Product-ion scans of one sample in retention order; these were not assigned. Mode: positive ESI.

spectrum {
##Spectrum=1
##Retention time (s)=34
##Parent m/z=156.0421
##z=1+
    156.0422 [100]
    113.9637 [74]
    72.9374 [56]
    115.9642 [39]
    131.9742 [27]
    74.0968 [26]
    90.9478 [16]
    74.9378 [14]
    133.9745 [12]
    130.0631 [12]
    114.9666 [8]
    73.9379 [8]
    92.9480 [5]
    132.9758 [5]
    56.9653 [4]
    132.9592 [4]
}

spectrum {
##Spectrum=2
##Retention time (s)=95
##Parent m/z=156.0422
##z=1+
    156.0421 [100]
    113.9638 [47]
    72.9375 [34]
    115.9643 [30]
    74.0968 [17]
    131.9743 [13]
    130.0630 [12]
    90.9478 [12]
    74.9379 [11]
    114.9655 [7]
    133.9746 [6]
    56.9652 [6]
    96.9745 [4]
    122.8990 [3]
    74.9691 [3]
    52.0036 [3]
}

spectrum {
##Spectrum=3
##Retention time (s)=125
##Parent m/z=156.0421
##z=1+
    156.0421 [100]
    113.9637 [57]
    72.9374 [44]
    115.9640 [39]
    131.9745 [25]
    90.9478 [21]
    74.0967 [16]
    130.0628 [13]
    56.9652 [12]
    114.9658 [10]
    74.9378 [9]
    133.9743 [8]
    132.9767 [6]
    73.9379 [6]
    97.9911 [3]
    137.1124 [3]
    59.9785 [2]
    56.9677 [2]
}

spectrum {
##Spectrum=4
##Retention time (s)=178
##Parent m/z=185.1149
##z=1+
    84.9599 [100]
    102.9700 [16]
    143.9966 [16]
    185.1142 [15]
    162.0070 [14]
    120.9807 [7]
    51.9539 [5]
    59.8955 [5]
}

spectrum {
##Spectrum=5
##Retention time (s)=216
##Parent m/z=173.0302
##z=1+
    150.0142 [100]
    122.0192 [71]
    148.9772 [28]
    132.0035 [17]
    99.0034 [12]
    130.9664 [10]
    125.9611 [6]
    89.9401 [5]
    107.9504 [3]
    149.9408 [2]
    149.9793 [2]
    173.0304 [2]
    97.0077 [2]
}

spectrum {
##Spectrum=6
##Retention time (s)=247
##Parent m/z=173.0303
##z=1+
    150.0142 [100]
    122.0192 [67]
    132.0037 [15]
    148.9773 [14]
    99.0034 [14]
    130.9670 [6]
    125.9612 [5]
    107.9506 [4]
    89.9399 [3]
    104.0084 [3]
    97.0077 [3]
    149.9397 [2]
}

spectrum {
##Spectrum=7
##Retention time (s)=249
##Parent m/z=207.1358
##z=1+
    84.9599 [100]
    143.9968 [33]
    102.9703 [18]
    125.9862 [17]
    207.1355 [17]
    149.0592 [7]
    115.9643 [6]
    203.0587 [6]
    120.9809 [4]
    122.1445 [4]
    86.0421 [3]
}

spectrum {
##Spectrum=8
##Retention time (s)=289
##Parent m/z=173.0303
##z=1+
    150.0143 [100]
    122.0193 [67]
    132.0036 [16]
    148.9776 [15]
    99.0033 [13]
    130.9665 [4]
    125.9611 [3]
    149.9407 [3]
    107.9501 [2]
    104.0088 [2]
    80.9930 [2]
}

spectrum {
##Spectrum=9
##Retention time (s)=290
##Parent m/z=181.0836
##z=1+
    56.9653 [100]
    140.0682 [71]
    116.9721 [50]
    97.9914 [35]
    116.0021 [21]
    123.0416 [15]
    139.9879 [15]
    176.9808 [10]
    74.0968 [10]
    181.0842 [9]
    134.0127 [5]
    107.0855 [5]
    163.0767 [4]
    132.8411 [4]
    125.0961 [4]
    152.1308 [4]
    57.9355 [3]
    70.0419 [3]
}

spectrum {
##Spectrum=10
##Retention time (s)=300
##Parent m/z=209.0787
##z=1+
    84.9599 [100]
    143.9968 [22]
    149.0600 [17]
    102.9705 [14]
    125.9867 [11]
    209.0790 [9]
    186.9650 [9]
    117.9599 [8]
    120.9803 [7]
    145.0004 [6]
    66.0270 [4]
}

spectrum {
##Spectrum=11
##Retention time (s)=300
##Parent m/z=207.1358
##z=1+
    84.9599 [100]
    143.9969 [32]
    102.9703 [19]
    125.9864 [12]
    207.1361 [8]
    115.9640 [8]
    149.0598 [6]
    133.9757 [3]
    63.9824 [3]
    115.0753 [3]
    141.1270 [3]
}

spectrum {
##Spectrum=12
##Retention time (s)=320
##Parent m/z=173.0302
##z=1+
    150.0142 [100]
    122.0192 [63]
    132.0035 [18]
    99.0032 [10]
    148.9775 [10]
    130.9665 [5]
    104.0086 [5]
    149.9401 [2]
}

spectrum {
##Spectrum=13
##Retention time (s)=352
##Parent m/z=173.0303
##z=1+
    150.0143 [100]
    122.0192 [62]
    132.0035 [17]
    99.0032 [14]
    149.9403 [10]
    148.9772 [8]
    104.0088 [5]
    130.9665 [3]
    80.9930 [2]
    131.9298 [2]
    100.0243 [2]
}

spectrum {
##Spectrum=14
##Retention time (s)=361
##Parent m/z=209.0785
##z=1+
    84.9599 [100]
    117.9595 [22]
    209.0790 [19]
    102.9702 [18]
    186.9646 [13]
    143.9970 [12]
    149.0602 [9]
    125.9867 [7]
    135.9697 [6]
    85.9629 [5]
    53.9718 [5]
}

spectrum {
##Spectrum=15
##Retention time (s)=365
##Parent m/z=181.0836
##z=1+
    56.9653 [100]
    116.9719 [71]
    140.0683 [64]
    97.9914 [43]
    116.0019 [29]
    139.9878 [21]
    123.0419 [11]
    123.0802 [8]
    74.0967 [8]
    181.0841 [7]
    98.9615 [5]
    176.9805 [5]
    116.9974 [4]
}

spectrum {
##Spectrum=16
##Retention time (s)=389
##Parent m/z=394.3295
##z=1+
    394.3295 [100]
    111.1256 [7]
    217.8303 [6]
    73.9169 [6]
    74.0321 [6]
    53.0626 [5]
    50.9469 [5]
}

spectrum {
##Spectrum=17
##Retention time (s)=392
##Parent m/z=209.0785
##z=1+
    84.9599 [100]
    117.9596 [22]
    209.0780 [21]
    143.9971 [18]
    149.0598 [16]
    125.9859 [11]
    102.9705 [11]
    116.9622 [11]
    135.9700 [9]
    121.1010 [8]
    108.1304 [7]
    124.1401 [7]
}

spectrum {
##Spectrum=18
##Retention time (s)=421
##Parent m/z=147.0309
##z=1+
    124.0150 [100]
    123.9644 [31]
    142.0256 [12]
    64.9276 [6]
    122.0192 [4]
    147.0308 [4]
    105.9538 [3]
    97.0077 [3]
}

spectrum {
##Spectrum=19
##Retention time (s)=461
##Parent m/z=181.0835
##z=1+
    116.9719 [100]
    140.0682 [48]
    56.9653 [29]
    139.9878 [27]
    97.9914 [11]
    116.0020 [9]
    123.0414 [7]
    113.9638 [7]
    98.9616 [5]
    74.0966 [5]
    123.0805 [4]
    125.9790 [3]
    141.0717 [3]
    57.9351 [3]
}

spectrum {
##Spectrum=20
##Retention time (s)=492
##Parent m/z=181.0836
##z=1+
    116.9719 [100]
    140.0682 [49]
    139.9882 [31]
    123.0420 [12]
    113.9639 [9]
    56.9652 [8]
    181.0838 [8]
    98.9616 [7]
    148.9613 [6]
    57.9353 [4]
    88.0770 [4]
    154.0379 [3]
}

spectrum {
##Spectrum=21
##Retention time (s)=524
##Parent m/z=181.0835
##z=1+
    116.9719 [100]
    140.0680 [59]
    139.9873 [29]
    123.0423 [11]
    74.0969 [9]
    113.9637 [8]
    181.0843 [7]
    98.9614 [7]
    148.9618 [6]
    118.1314 [5]
    95.0861 [4]
    57.9350 [4]
}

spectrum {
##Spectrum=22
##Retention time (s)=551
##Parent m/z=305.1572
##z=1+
    305.1585 [100]
    90.9764 [11]
    192.1765 [7]
    160.0206 [6]
}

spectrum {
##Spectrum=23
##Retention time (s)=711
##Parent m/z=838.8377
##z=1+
    226.9516 [100]
    158.9641 [57]
    90.9766 [27]
    430.9127 [13]
    362.9259 [10]
    91.8652 [10]
    294.9417 [9]
    356.9366 [8]
    238.2793 [8]
    649.5728 [7]
    150.8206 [7]
    146.9702 [7]
    174.0958 [7]
    82.9925 [6]
    75.0580 [6]
    61.0233 [6]
}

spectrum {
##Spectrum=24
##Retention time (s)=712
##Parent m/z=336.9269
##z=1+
    64.9778 [100]
    213.1127 [17]
    200.9526 [13]
    278.1405 [5]
    218.8681 [4]
    90.9766 [4]
    149.0710 [4]
    254.1404 [4]
    148.0873 [3]
    274.9838 [3]
    281.8802 [3]
    124.0872 [3]
    97.9488 [3]
    80.9148 [3]
    121.0565 [3]
    91.8693 [3]
    73.1046 [2]
}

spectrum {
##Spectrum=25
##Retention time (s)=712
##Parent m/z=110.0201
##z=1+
    87.0041 [100]
    77.9989 [15]
    96.0094 [8]
    69.0450 [6]
    88.0042 [6]
    74.9978 [4]
    97.0095 [3]
    72.9373 [3]
    93.0450 [3]
    70.0655 [2]
    86.0065 [2]
}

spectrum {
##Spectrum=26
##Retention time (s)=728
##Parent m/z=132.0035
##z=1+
    72.9374 [100]
    122.0192 [86]
    113.9637 [57]
    88.0043 [46]
    90.9477 [42]
    99.0032 [42]
    97.0093 [24]
    90.9032 [22]
    89.0019 [21]
    98.0072 [10]
    115.9641 [8]
    108.9582 [7]
    80.9928 [4]
    117.9595 [4]
    104.0085 [3]
    87.0041 [3]
    100.0106 [2]
    125.9611 [2]
}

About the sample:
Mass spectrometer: Q Exactive
Method: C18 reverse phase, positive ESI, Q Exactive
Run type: blank
Project: ONR Primary Bile acids
Accession: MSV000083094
